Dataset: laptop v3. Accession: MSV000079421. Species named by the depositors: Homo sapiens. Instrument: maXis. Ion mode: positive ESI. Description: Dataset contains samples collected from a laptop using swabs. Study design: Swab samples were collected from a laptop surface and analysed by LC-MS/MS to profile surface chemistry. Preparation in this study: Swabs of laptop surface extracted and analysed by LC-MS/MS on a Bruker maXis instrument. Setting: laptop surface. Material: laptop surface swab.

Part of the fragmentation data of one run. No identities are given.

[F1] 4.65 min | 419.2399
107.0830 7
108.0875 6
125.1040 5
126.9701 5
159.1203 7
211.0967 7
225.9172 4
227.1301 11
228.1317 6
229.1459 9
234.1780 4
245.1367 12
277.1734 4
361.2376 4
401.2341 5
417.2260 8
417.2590 9
419.2401 100

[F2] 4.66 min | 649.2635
137.0608 24
189.0506 31
209.1134 25
235.1094 22
291.1575 24
295.1307 39
323.1276 27
325.1776 23
335.2170 100
336.2241 50
337.1495 22
351.2045 34
646.3403 30
646.3918 26
647.3233 23
647.3683 39
647.4052 60
649.2665 37

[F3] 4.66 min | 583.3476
105.0728 17
109.0657 31
117.0686 19
135.0770 18
147.1169 18
165.0874 19
168.0689 22
171.1039 19
179.1055 19
181.0883 19
193.1187 26
195.0996 23
523.2156 22
564.3737 19
566.3449 18
580.3423 32
581.3538 37
583.3419 100

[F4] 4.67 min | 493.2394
107.0830 13
109.0975 10
167.0668 10
209.1173 10
210.0854 9
227.1333 13
249.1093 53
249.1480 12
251.1599 9
267.1249 20
267.1572 10
305.1340 36
306.1364 14
419.2754 9
477.2862 11
491.2663 16
491.2950 26
493.2373 100

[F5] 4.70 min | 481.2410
105.0705 10
107.0844 12
109.0999 19
117.0697 16
153.0917 9
183.1142 9
195.1146 9
231.1387 12
253.0767 10
263.1558 10
283.0909 9
295.1481 10
351.1719 11
391.0277 12
423.2984 9
479.2645 9
479.3129 14
481.2394 100

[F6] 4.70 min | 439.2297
125.0982 10
137.0969 9
181.0871 9
185.0567 8
192.0703 10
197.1028 8
215.0810 8
233.1747 9
237.1542 9
249.1438 8
250.0866 8
251.1192 8
289.1865 9
358.2540 10
377.2663 10
436.2845 14
437.2552 12
439.2284 100

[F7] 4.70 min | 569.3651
105.0677 16
125.0946 22
150.0637 14
159.0907 14
173.0955 17
177.0532 15
181.0838 23
189.0955 14
193.1229 23
250.1495 20
277.1744 21
303.1475 16
335.2171 14
396.2048 16
409.1672 15
566.3692 43
567.3663 31
569.3662 100

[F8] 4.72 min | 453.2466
81.9287 8
105.0665 12
130.0835 9
163.1126 14
171.1110 9
175.1438 10
209.1168 9
237.1614 8
247.0833 8
255.1958 8
265.1470 11
267.1202 9
295.1514 9
391.2433 11
413.2294 8
433.2539 8
451.2724 19
453.2460 100

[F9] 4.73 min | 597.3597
133.1038 8
149.0910 9
193.0540 6
193.1203 6
203.1034 7
285.1327 6
336.1893 6
347.1793 5
353.2305 18
354.2302 10
380.2068 8
407.1761 5
409.2551 19
479.2549 9
579.3418 6
595.2748 7
595.3458 21
597.3586 100

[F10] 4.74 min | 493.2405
151.0740 6
167.0710 6
194.1386 5
200.0598 5
223.1294 6
245.1304 5
263.1593 5
269.1843 6
277.1722 7
305.1388 9
319.1861 5
321.1523 7
417.2671 5
447.2867 5
473.2580 6
491.2946 25
491.3613 6
493.2390 100

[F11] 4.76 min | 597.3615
107.0852 5
121.0651 6
121.1018 5
157.1025 5
227.1325 5
268.1295 5
277.1803 6
285.1306 7
353.2282 8
409.2568 5
439.2320 7
461.2636 5
577.3370 6
579.3419 6
594.3924 5
595.3458 11
595.3516 12
597.3597 100

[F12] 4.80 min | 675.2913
147.0768 5
161.0628 9
171.0962 5
277.1312 5
289.1422 5
309.1472 11
335.2171 33
336.2231 6
349.1416 100
349.1917 9
350.1453 35
363.2084 5
365.2132 11
368.0942 6
433.2449 7
521.3105 6
633.3623 5
673.4185 6
